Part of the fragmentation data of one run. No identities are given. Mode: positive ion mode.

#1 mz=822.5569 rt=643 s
strong (>30%): 819.9028 820.2256 820.5679 820.8979 822.5567
medium (5-30%): 802.8857 803.2228 803.5533 818.5917 821.0499

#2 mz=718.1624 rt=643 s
strong (>30%): 715.4699 715.8171 716.1526 716.4867
medium (5-30%): 87.0439 115.0733 337.1039 408.2567 409.2693 524.3403

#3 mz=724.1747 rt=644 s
strong (>30%): 87.0446 117.0895 229.1440 409.2564 496.3359 685.4342 686.4286 706.1406 706.4917 724.1682

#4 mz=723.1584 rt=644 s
strong (>30%): 87.0429 117.0904 175.1336 200.1195 233.1758 685.4367 719.4906 721.5051 723.1595
medium (5-30%): 203.1276

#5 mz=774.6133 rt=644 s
strong (>30%): 706.6285 707.6367
medium (5-30%): 226.9488 291.6844 706.1470 708.6443 725.5196 725.9075 761.7292 771.0161

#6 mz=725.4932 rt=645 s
strong (>30%): 725.4929
medium (5-30%): 87.0422 685.4405 706.1472 723.1584 723.4952 723.8384
weak (<5%): 117.0910 175.1301 706.4753

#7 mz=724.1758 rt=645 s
strong (>30%): 87.0438 305.8674 389.2498 447.2909 621.4144 685.4348 686.4341 721.4870 724.1787
medium (5-30%): 117.0891

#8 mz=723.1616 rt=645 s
strong (>30%): 87.0429 273.1838 447.2919 467.3098 563.3803 621.4144 679.4586 685.4359 686.4347 723.1608

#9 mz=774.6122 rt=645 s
strong (>30%): 706.6251 707.6326
medium (5-30%): 186.1247 707.5689 708.6420 725.8306 728.6149 744.4967 771.5174 772.5298

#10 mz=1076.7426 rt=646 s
strong (>30%): 1076.7385
medium (5-30%): 87.0419 1052.7047 1073.2511 1073.7374 1074.2412 1074.7701
weak (<5%): 175.1325 447.3003 1053.2155

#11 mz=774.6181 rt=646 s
strong (>30%): 706.6234 707.6349
medium (5-30%): 87.0424 431.2979 704.4002 706.4879 707.5336 708.6348 726.1710 772.0156

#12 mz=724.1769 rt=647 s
strong (>30%): 87.0436 117.0895 186.1236 496.3378 505.3337 563.3750 621.4233 685.4279 686.4381 724.1803

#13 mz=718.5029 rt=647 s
strong (>30%): 117.0899 157.1045 233.1703 409.2686 447.2889 467.3085 621.4156 715.4926 715.8139 716.1470

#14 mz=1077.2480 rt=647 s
strong (>30%): 1075.7233 1077.2441
medium (5-30%): 1073.2594 1073.7411 1074.2687 1074.7632 1075.2751
weak (<5%): 1052.7023 1053.2000 1074.1920

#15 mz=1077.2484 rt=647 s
strong (>30%): 1077.2433
medium (5-30%): 1073.7469 1074.2495 1074.7672 1075.2621 1075.7191
weak (<5%): 447.2923 621.4226 795.5462 1073.2468

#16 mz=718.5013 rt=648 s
strong (>30%): 87.0426 99.0792 117.0899 233.1725 247.8279 438.2807 467.3051 496.3306 715.4778 715.8177

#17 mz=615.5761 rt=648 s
strong (>30%): 615.5764
medium (5-30%): 613.4412
weak (<5%): 99.0805 337.1087 573.3530 594.8973 611.4304 611.8885 612.4116 613.3390

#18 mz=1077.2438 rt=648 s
strong (>30%): 1077.2437
medium (5-30%): 1073.2377 1073.7455 1074.2714 1074.7627 1075.2722 1075.7192
weak (<5%): 621.4175 795.5353 911.6144

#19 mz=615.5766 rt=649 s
strong (>30%): 615.5770
weak (<5%): 87.0430 298.9836 337.0989 573.3505 611.8892 612.4130 612.9213 613.4031 613.4473

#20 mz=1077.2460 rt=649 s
strong (>30%): 1077.2448
medium (5-30%): 1074.2758 1074.7679 1075.2710 1075.7231
weak (<5%): 679.4639 737.4940 1053.7163 1073.2365 1073.7306

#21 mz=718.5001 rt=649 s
strong (>30%): 87.0455 117.0894 157.1201 175.1318 273.1844 389.2531 447.2843 467.3074 496.3300 715.4852

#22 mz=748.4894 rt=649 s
strong (>30%): 725.4974 725.8279 726.1616
medium (5-30%): 724.8049 726.4953 744.4698 744.8229 745.1683 745.5057 745.5874

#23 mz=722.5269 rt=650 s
strong (>30%): 99.0782 117.0905 175.1314 409.2639 447.2867 467.3084 496.3273 563.3741 621.4178 679.4527

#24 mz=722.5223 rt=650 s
strong (>30%): 87.0437 117.0893 389.2515 438.2860 447.2912 467.3026 496.3292 505.3335 525.3443 679.4518

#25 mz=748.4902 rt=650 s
strong (>30%): 725.4932 725.8293 726.1646 726.5002
medium (5-30%): 726.8262 727.1622 744.4922 744.8293 745.1631 745.8417

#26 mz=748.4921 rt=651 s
strong (>30%): 725.4924 725.8374 726.1650
medium (5-30%): 87.0385 726.4937 726.8287 744.4932 744.8321 745.1597 746.8120

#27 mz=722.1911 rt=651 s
strong (>30%): 99.0798 117.0897 380.2432 409.2667 438.2827 467.3028 496.3273 525.3478 621.4144 679.4547

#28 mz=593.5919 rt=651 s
strong (>30%): 310.3090 593.5940
medium (5-30%): 309.3216 311.3131 327.3325 590.0720 590.3796 590.4359
weak (<5%): 84.9812 591.4065

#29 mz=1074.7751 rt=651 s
strong (>30%): 1074.7611
medium (5-30%): 331.2100 563.3680 621.4078 679.4531 737.4923 795.5394 796.5347 853.5822 1073.2571

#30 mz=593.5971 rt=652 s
strong (>30%): 310.3081 593.5919
medium (5-30%): 309.3257 311.3132 327.3329 328.3364 590.4012 591.3936
weak (<5%): 591.0702 591.4655

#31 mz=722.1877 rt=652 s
strong (>30%): 99.0790 247.8293 325.2191 409.2643 438.2873 447.2905 496.3269 496.8310 563.3749 679.4576

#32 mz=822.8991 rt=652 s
strong (>30%): 820.9061 822.9000
medium (5-30%): 438.2926 803.2158 803.5620 819.8925 820.2274 820.5632 821.0433 821.2579

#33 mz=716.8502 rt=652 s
strong (>30%): 81.0313 99.0795 175.1320 247.8265 389.2483 447.2879 467.3058 496.3280 505.3306 525.3500

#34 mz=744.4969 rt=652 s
strong (>30%): 725.4928 725.8329 726.1641 744.4893
medium (5-30%): 87.0411 365.1343 725.1716 726.5020 741.1790 742.8274

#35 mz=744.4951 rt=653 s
strong (>30%): 725.4932 725.8303 726.1650 742.8491 744.4963
medium (5-30%): 87.0443 726.4952 740.6136 741.1846 742.4921

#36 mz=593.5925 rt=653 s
strong (>30%): 310.3099 593.5947
medium (5-30%): 309.3242 311.3125 327.3338
weak (<5%): 87.0447

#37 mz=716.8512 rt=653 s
strong (>30%): 87.0429 99.0791 117.0901 302.2034 389.2469 409.2658 438.2852 447.2833 496.3262 679.4559

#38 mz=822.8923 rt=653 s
strong (>30%): 822.8984
medium (5-30%): 467.3097 496.3291 563.3802 797.8468 819.8860 820.2214 820.5734 820.9084 821.2498

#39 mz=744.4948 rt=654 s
strong (>30%): 725.4966 725.8270 726.1634 744.4948
medium (5-30%): 87.0445 117.0900 726.4990 737.5042 742.5079 742.8488

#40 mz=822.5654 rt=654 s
strong (>30%): 822.5627
medium (5-30%): 99.0791 467.3074 641.4314 725.8273 802.8849 820.5756 820.9122 821.0593
weak (<5%): 820.2542

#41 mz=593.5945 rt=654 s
strong (>30%): 310.3097 593.5892
medium (5-30%): 309.3259 310.2768 311.3171 327.3332 328.3439
weak (<5%): 158.9681 497.2989 591.3549

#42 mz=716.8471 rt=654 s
strong (>30%): 117.0866 175.1310 267.1751 409.2638 438.2842 447.2901 467.3066 467.8126 496.3293 621.4143

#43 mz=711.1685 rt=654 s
strong (>30%): 365.1340 366.1365
medium (5-30%): 99.0786 117.0887 137.1058 186.1235 337.1076 367.1455 447.2925 679.4586

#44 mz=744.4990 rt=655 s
strong (>30%): 725.4945 725.8288 726.1613 726.5010 744.4976
medium (5-30%): 87.0431 117.0891 337.1004 726.8238 742.8438

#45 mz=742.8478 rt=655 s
strong (>30%): 725.4987 725.8265 726.1592 740.5000 742.8491
medium (5-30%): 87.0427 186.1208 203.1266 226.9512 335.2189

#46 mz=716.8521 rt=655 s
strong (>30%): 99.0791 117.0913 233.1764 325.2181 351.2236 409.2638 438.2867 447.2899 467.3067 505.3321

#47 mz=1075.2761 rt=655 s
strong (>30%): 505.3401 737.4988 796.5421 853.5847 911.6150 1075.2731
medium (5-30%): 621.4122 795.5293 795.5592 970.6542

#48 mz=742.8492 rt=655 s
strong (>30%): 87.0435 203.1264 226.9494 229.1329 445.2816 725.4962 725.8339 726.1581 741.1818 742.8412

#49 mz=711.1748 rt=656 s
strong (>30%): 365.1330 366.1416
medium (5-30%): 99.0787 108.0824 115.0745 117.0910 337.1050 398.2647 679.4645 709.4839

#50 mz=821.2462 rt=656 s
strong (>30%): 87.0433 175.1319 447.2890 725.4965 725.8251 726.1738 795.5381 819.5848 819.6619 821.2492

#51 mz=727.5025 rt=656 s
strong (>30%): 725.4965 725.8312
medium (5-30%): 724.1774

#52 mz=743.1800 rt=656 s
strong (>30%): 87.0431 725.4907 725.8318 743.1854
medium (5-30%): 203.1297 365.1364 726.1700 726.4938 741.4882 741.5317

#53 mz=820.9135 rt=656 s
strong (>30%): 554.3713 737.5024 820.9132
medium (5-30%): 621.4113 725.8527 726.1656 795.5425 817.2087 818.2025 818.9302

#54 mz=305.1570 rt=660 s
strong (>30%): 305.1585
medium (5-30%): 303.1448
weak (<5%): 80.0470 90.9774 91.0531 138.9070 145.0897 212.2328 245.0271 253.9098

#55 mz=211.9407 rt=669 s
strong (>30%): 105.0335 149.0632 188.9232 193.9314 211.9392
medium (5-30%): 162.0079 170.9127 190.9289 197.0291 208.9370

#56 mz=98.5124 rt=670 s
strong (>30%): 87.0046 96.0094
medium (5-30%): 77.9986 86.0057 88.0023 97.0055
weak (<5%): 84.9789 88.9541 90.9465

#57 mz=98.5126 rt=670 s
strong (>30%): 87.0050 96.0093
medium (5-30%): 77.9988 88.0066 90.9494 95.0125 97.0100
weak (<5%): 86.0057 87.0465

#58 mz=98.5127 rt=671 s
strong (>30%): 87.0044 96.0098
medium (5-30%): 88.0036 90.9483 97.0104
weak (<5%): 77.9999 95.0102

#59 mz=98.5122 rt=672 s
strong (>30%): 87.0040 96.0100
medium (5-30%): 88.0047 90.9479 97.0072
weak (<5%): 77.9986 86.0095 87.0790

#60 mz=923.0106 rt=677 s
strong (>30%): 677.9767 789.9897 923.0135
medium (5-30%): 247.9310 248.9200 321.9263 453.9487 563.9650 565.9606 790.9940

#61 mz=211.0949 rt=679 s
strong (>30%): 105.0337 149.0578
medium (5-30%): 152.9048 170.9133 181.9640 187.9322 188.9266 188.9693 193.9299 204.9688

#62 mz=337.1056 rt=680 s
strong (>30%): 337.1048
medium (5-30%): 98.9846 312.8393 330.8483
weak (<5%): 217.8764 232.8679 250.8842 268.8892 285.8981 314.8718

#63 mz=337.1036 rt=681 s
strong (>30%): 337.1053
medium (5-30%): 330.8457
weak (<5%): 98.9838 294.8218 296.8639 311.0614 312.8371 324.8629 331.8484 332.8389

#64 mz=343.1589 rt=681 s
strong (>30%): 105.0334 163.0750
medium (5-30%): 164.0775 276.8816 300.8769
weak (<5%): 297.3085 298.8602 318.9081 319.8600 319.9928

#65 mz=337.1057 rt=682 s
strong (>30%): 337.1042
medium (5-30%): 330.8469
weak (<5%): 98.9840 242.8656 250.8741 268.8938 294.8286 297.8976 312.8404 314.8727

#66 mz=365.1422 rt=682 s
strong (>30%): 365.1384
medium (5-30%): 223.9189 249.8750 286.9086 341.8685
weak (<5%): 170.9154 226.9865 228.8887 284.8745 351.3224

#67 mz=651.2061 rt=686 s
strong (>30%): 337.1035 338.1079
medium (5-30%): 105.0339 339.1163 540.6920 547.1517 568.7736 607.6926 615.8369 632.7017

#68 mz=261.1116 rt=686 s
strong (>30%): 261.1087
medium (5-30%): 134.9428 168.9936 197.0073 202.9183 220.9134 229.9293 238.9259 240.9173 255.9157

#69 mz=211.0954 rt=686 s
strong (>30%): 105.0343 149.0617
medium (5-30%): 77.0398 123.1170 150.0630 169.1367 188.9242
weak (<5%): 89.0609 193.1621 195.9642

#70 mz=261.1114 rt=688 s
strong (>30%): 261.1088
medium (5-30%): 133.0559 136.9350 177.8729 206.9681 236.9295 236.9526 256.9420 257.9412 258.9165

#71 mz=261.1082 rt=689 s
strong (>30%): 261.1104
medium (5-30%): 143.1047 189.9268 195.9662 209.1442 219.9154 220.9162 225.1441 232.9723 238.9155

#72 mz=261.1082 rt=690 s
strong (>30%): 130.9025 143.1062 145.1088 172.9534 175.9195 203.9283 224.9160 246.8804 254.9595 256.8979

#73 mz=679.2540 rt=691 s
strong (>30%): 337.1047 365.1339
medium (5-30%): 243.0949 257.9436 366.1364 367.1211 475.7853 587.6729 595.3223 654.6935

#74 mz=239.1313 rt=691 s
strong (>30%): 105.0327 163.0756
medium (5-30%): 117.0925 142.9512 188.9248 190.9650 193.9299 211.9395 216.9249 230.8846

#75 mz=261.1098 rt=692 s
strong (>30%): 261.1116
medium (5-30%): 130.0413 183.1390 213.9711 234.9864 236.9968 242.9472 247.9534 255.9065
weak (<5%): 243.1283

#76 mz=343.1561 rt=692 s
strong (>30%): 163.0754
medium (5-30%): 105.0341 164.0807

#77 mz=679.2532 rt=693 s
strong (>30%): 337.1083 365.1379
medium (5-30%): 77.0390 164.0770 338.1030 366.1394 367.1426 511.8511 582.7043 645.2286

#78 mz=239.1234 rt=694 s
strong (>30%): 163.0748
medium (5-30%): 105.0346 154.9444 163.0995 164.0792 170.1775 171.9252 216.9166 232.9319 233.9189

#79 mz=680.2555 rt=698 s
strong (>30%): 337.1035 365.1359
medium (5-30%): 337.0470 338.1116 366.1396 366.3504 367.1484
weak (<5%): 149.0596 228.0609 409.4101

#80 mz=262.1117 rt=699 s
strong (>30%): 105.0324 137.1004 197.0049 237.9616 248.9028 262.1133
medium (5-30%): 106.8789 127.1164 156.9738 222.0249

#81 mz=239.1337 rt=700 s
strong (>30%): 105.0305 163.0759 188.9288
medium (5-30%): 100.1264 117.0965 138.9280 170.8775 170.9147 188.9879 206.9309

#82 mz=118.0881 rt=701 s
strong (>30%): 118.0866
medium (5-30%): 91.9478
weak (<5%): 76.9324

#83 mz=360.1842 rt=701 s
strong (>30%): 163.0755
medium (5-30%): 105.0349 314.8742
weak (<5%): 268.8537 278.8512 290.1876 295.8862 316.0565 316.9961 352.8377

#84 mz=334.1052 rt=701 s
strong (>30%): 149.0595
medium (5-30%): 105.0338 150.0632

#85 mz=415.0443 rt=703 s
strong (>30%): 149.0621 415.0497
medium (5-30%): 159.9814 233.0788 236.8915 238.9999 281.0330 283.0323 304.7403 337.1049

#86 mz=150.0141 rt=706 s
strong (>30%): 105.0344
medium (5-30%): 106.0391 110.0114 120.0231 121.1005 150.0142

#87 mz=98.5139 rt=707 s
strong (>30%): 87.0035 96.0104
medium (5-30%): 77.9995 80.9731 97.0066

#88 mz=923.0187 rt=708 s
strong (>30%): 677.9694 789.9912 923.0132
medium (5-30%): 247.9324 319.9305 321.9283 433.9415 453.9481 565.9605 678.9742

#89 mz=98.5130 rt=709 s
strong (>30%): 87.0046 96.0095
medium (5-30%): 77.9955 80.9713 86.0038 90.9510 97.0116

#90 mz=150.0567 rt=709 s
strong (>30%): 105.0345
medium (5-30%): 77.0372 96.0540 104.9991 106.0422 128.0230

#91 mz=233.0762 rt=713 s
strong (>30%): 233.0790
medium (5-30%): 105.0325 210.9218 211.9403
weak (<5%): 114.0445 192.9561 197.0170 198.0066 204.1054 225.9465

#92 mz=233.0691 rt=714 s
strong (>30%): 76.8800 105.0310 123.9714 197.0154 201.9282 209.0645 211.9347 212.9561 215.0220
medium (5-30%): 188.9209

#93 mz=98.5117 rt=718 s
strong (>30%): 87.0030 96.0080
medium (5-30%): 77.9991 86.0074 95.0111
weak (<5%): 90.9498

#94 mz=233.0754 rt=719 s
strong (>30%): 233.0787
medium (5-30%): 105.0339 209.0646
weak (<5%): 154.9753 170.9159 187.0023 193.9286 209.0342 210.9624 219.8994

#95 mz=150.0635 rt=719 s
strong (>30%): 105.0333 150.0639
medium (5-30%): 96.0568 106.0337 108.9649 121.9668 126.9708 127.0010 139.9803 144.9905

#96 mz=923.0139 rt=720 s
strong (>30%): 677.9791 789.9916 923.0101
medium (5-30%): 229.9209 247.9320 248.9251 319.9327 321.9303 565.9594 790.9910

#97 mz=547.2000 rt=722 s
strong (>30%): 337.1054
medium (5-30%): 233.0769 234.0835 261.2478 337.0584 338.1042 470.0510 481.8508 484.6562 515.3943

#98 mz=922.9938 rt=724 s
strong (>30%): 247.9327 565.9636 677.9747 789.9911
medium (5-30%): 250.9126 321.9299 453.9484 545.9529 566.9582 657.9733

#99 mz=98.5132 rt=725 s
strong (>30%): 87.0042 96.0075
medium (5-30%): 77.9991 80.9747 87.9022 90.9458

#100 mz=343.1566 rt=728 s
strong (>30%): 163.0750
medium (5-30%): 105.0322 164.0788 283.0247
weak (<5%): 129.8913

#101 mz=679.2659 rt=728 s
strong (>30%): 337.1055 365.1362
medium (5-30%): 338.1112 366.1481
weak (<5%): 338.1447 367.1389 464.3635 603.3391 612.8190 634.9210

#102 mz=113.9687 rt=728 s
strong (>30%): 90.9475 108.9576
medium (5-30%): 91.0239 109.9640

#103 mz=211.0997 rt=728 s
strong (>30%): 105.0333 149.0602
medium (5-30%): 150.0616 188.9267
weak (<5%): 153.0902 169.1088

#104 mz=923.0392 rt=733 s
strong (>30%): 677.9760 789.9897
medium (5-30%): 247.9319 250.9132 319.9304 321.9304 453.9519 545.9611 565.9612 678.9734

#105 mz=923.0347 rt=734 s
strong (>30%): 247.9321 565.9598 677.9745 789.9875
medium (5-30%): 185.9532 321.9316 433.9395 453.9487 678.9714 790.9974

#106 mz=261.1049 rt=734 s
strong (>30%): 261.1078
medium (5-30%): 102.9487 105.0326 192.1448 210.9680 236.8834 237.9480 240.9425 244.1214
weak (<5%): 244.9749

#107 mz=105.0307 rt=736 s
strong (>30%): 105.0337
medium (5-30%): 77.0307 94.0091 95.0500

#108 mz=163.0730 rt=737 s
strong (>30%): 105.0357 163.0766
weak (<5%): 91.0536 99.0458 115.9145 119.9748 130.0435 145.0182

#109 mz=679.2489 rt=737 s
strong (>30%): 337.1045 365.1360
medium (5-30%): 304.3039 338.1069 366.1453 367.1420 396.7718 453.9065 464.9664 621.6501

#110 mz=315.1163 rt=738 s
strong (>30%): 149.0598
medium (5-30%): 105.0349 150.0627

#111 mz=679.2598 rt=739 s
strong (>30%): 337.1043 365.1355 366.1375
medium (5-30%): 338.1132 367.1436
weak (<5%): 99.0442 105.0349 194.2235 338.0681 431.1750

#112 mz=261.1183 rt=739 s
strong (>30%): 136.9254 145.0564 154.9891 188.9998 192.0269 213.9770 217.8850 237.9313 244.9423 250.9298

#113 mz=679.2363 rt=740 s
strong (>30%): 337.1053 365.1359
medium (5-30%): 338.1091 365.0917 366.1431
weak (<5%): 136.0611 365.0511 367.1437 643.3531 652.3862

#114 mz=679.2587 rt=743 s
strong (>30%): 337.1047 365.1344
medium (5-30%): 338.1063 366.1400 408.8853 572.7214
weak (<5%): 111.9909 160.9555 383.1533 477.9697

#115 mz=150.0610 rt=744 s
strong (>30%): 105.0323 150.0635
medium (5-30%): 77.0408 110.0096 130.9698 131.9999 140.0174 141.9618 143.1041 144.9839

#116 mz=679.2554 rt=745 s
strong (>30%): 337.1036 365.1351
medium (5-30%): 241.1349 338.1058 364.0095 366.1366
weak (<5%): 365.1964 367.1432 579.1260 601.5020

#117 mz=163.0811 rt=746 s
strong (>30%): 105.0330
medium (5-30%): 77.0374 82.0256 91.0561 106.0358 119.0008 128.0688 139.9823 145.0151
weak (<5%): 117.9399

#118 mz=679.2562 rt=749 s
strong (>30%): 337.1048 365.1386
medium (5-30%): 338.1068 339.0967 366.1414 367.1468 368.6966 524.9524 625.1868 628.3461

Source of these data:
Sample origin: Homo sapiens
Mass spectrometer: maXis
This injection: material: feces
Data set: Danone fermentation study
